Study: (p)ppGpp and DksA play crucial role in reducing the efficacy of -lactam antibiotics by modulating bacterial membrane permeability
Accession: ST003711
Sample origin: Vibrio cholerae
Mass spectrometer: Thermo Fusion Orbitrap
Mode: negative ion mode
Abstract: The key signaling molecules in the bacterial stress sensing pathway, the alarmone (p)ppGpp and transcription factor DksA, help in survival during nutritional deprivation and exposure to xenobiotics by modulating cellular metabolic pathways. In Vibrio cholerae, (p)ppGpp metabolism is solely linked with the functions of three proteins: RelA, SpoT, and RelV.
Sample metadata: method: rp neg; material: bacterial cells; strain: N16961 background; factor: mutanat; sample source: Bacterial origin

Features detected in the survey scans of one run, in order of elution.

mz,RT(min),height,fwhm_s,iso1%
827.268,0.82,2.8e4,9,-
260.089,0.82,2.6e4,7,-
166.975,0.82,2.6e4,11,-
607.126,0.82,2.5e4,5,-
342.060,0.82,2.4e4,7,-
588.075,0.82,2.1e4,11,-
334.126,0.82,2.1e4,7,-
127.870,0.82,2.1e4,12,-
213.088,0.82,2.0e4,5,-
873.274,0.82,2.0e4,9,-
142.051,0.82,2.0e4,7,-
261.073,0.82,2.0e4,5,-
426.022,0.82,2.0e4,23,-
274.105,0.82,1.9e4,7,-
687.108,0.82,1.6e4,5,-
203.844,0.82,1.6e4,14,-
501.951,0.82,1.4e4,7,-
165.844,0.82,1.2e4,12,-
179.842,0.82,1.1e4,14,-
231.863,0.82,1.0e4,7,-
211.831,0.82,9.3e3,14,-
343.995,0.82,5.4e3,7,-
222.830,0.85,3.7e4,19,-
224.827,0.85,3.6e4,18,-
227.894,0.85,3.1e4,66,-
135.902,0.85,2.8e4,83,-
617.155,0.85,2.4e4,7,-
199.001,0.85,2.2e4,11,-
130.944,0.85,1.5e4,5,-
177.845,0.85,1.3e4,16,-
124.894,0.85,1.2e4,18,-
198.986,0.85,1.1e4,11,-
136.894,0.85,1.1e4,30,-
728.211,0.85,1.1e4,5,-
196.944,0.85,1.0e4,28,-
658.986,0.85,8.9e3,25,-
172.868,0.85,8.5e3,25,-
279.767,0.85,7.9e3,9,-
166.924,0.85,7.8e3,21,-
799.237,0.88,3.0e4,7,-
177.913,0.88,2.6e4,14,-
191.020,0.88,2.4e4,12,-
393.044,0.88,2.3e4,11,-
104.954,0.88,2.1e4,35,-
122.894,0.88,1.7e4,14,-
222.811,0.88,1.5e4,5,-
456.066,0.88,1.1e4,7,-
155.874,0.88,8.1e3,18,-
228.846,0.88,6.3e3,14,-
276.988,0.88,5.4e3,30,-
399.047,0.88,4.9e3,16,-
252.973,0.91,3.5e4,11,-
297.850,0.91,3.5e4,9,-
222.910,0.91,3.3e4,11,-
224.911,0.91,2.7e4,11,-
212.955,0.91,2.6e4,11,-
255.884,0.91,2.2e4,9,-
230.991,0.91,1.9e4,11,-
283.903,0.91,1.1e4,12,-
261.813,0.91,1.0e4,16,-
369.000,0.91,1.0e4,46,-
180.900,0.94,2.4e4,34,-
258.819,0.94,1.9e4,18,-
253.827,0.94,1.6e4,18,-
256.822,0.94,1.6e4,18,-
227.937,0.94,1.4e4,11,-
170.871,0.94,1.1e4,97,-
226.824,0.94,1.0e4,18,-
174.983,0.94,1.0e4,9,-
302.049,0.94,9.1e3,14,-
280.826,0.94,8.1e3,11,-
408.977,0.94,7.5e3,7,-
199.038,0.94,7.5e3,18,-
291.861,0.94,6.0e3,7,-
267.036,0.94,6.0e3,7,-
270.965,0.94,4.9e3,7,-
237.898,0.94,4.3e3,16,-
234.940,0.97,2.8e4,11,-
341.929,0.97,2.6e4,9,-
202.978,0.97,2.4e4,11,-
241.892,0.97,2.0e4,32,-
281.914,0.97,1.7e4,11,-
133.033,0.97,1.5e4,11,-
445.021,0.97,1.3e4,7,-
215.937,0.97,1.1e4,9,-
274.955,0.97,9.8e3,9,-
126.949,0.97,9.0e3,9,-
475.951,0.97,8.6e3,7,-
332.982,0.97,8.4e3,9,-
322.956,0.97,7.9e3,7,-
229.937,0.97,7.8e3,53,-
300.927,0.97,7.5e3,11,-
200.989,0.97,7.5e3,9,-
497.933,0.97,7.4e3,7,-
133.030,0.97,6.8e3,9,-
342.937,0.97,6.1e3,9,-
494.992,0.97,5.9e3,9,-
289.890,0.97,5.7e3,9,-
373.996,0.97,5.7e3,9,-
260.816,0.97,5.5e3,11,-
